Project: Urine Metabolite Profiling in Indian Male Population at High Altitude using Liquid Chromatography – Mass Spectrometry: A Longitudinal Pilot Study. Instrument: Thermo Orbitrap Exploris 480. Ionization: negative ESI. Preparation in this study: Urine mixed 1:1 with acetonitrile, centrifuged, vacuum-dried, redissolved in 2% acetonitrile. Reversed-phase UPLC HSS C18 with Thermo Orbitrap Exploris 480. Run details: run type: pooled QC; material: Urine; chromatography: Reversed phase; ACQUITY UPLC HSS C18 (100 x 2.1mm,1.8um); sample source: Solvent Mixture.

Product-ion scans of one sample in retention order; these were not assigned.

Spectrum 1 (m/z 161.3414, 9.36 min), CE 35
99.045: 100;
59.014: 69;
159.141: 50;
57.034: 50;
101.024: 48;
125.873: 35;
57.902: 35;
152.979: 31

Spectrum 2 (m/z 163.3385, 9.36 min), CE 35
118.992: 100;
127.869: 98;
120.045: 97;
119.049: 74

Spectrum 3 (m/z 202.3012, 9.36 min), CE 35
164.836: 100;
166.833: 31;
165.836: 2

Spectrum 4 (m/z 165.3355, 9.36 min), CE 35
59.014: 100;
101.024: 84;
89.024: 80;
73.029: 74;
121.029: 61;
121.065: 60;
71.014: 53;
147.045: 53;
124.912: 35;
122.024: 33

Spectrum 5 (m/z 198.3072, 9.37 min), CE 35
162.839: 100;
160.842: 37;
163.839: 3

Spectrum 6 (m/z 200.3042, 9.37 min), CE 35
162.839: 100;
164.836: 87

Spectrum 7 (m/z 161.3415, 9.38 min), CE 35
99.045: 100;
59.014: 81;
57.034: 57;
125.873: 56;
101.024: 43;
71.014: 39;
71.010: 31

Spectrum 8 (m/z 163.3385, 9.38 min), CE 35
118.992: 100;
127.870: 53;
120.045: 35;
122.132: 35;
159.968: 32;
79.075: 29

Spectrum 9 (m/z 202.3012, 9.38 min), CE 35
164.836: 100;
166.833: 30;
165.836: 3

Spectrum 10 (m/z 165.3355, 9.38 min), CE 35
89.024: 100;
121.029: 81;
59.014: 79;
71.013: 73;
147.045: 60;
101.024: 58;
85.029: 39;
121.905: 36;
83.050: 33;
147.065: 28;
93.050: 28;
159.136: 26;
158.840: 26;
51.945: 25

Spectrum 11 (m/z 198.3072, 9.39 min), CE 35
162.839: 100;
160.842: 40;
163.839: 3

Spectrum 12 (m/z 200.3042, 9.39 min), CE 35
162.839: 100;
164.836: 96;
163.839: 3;
165.836: 2;
87.045: 2
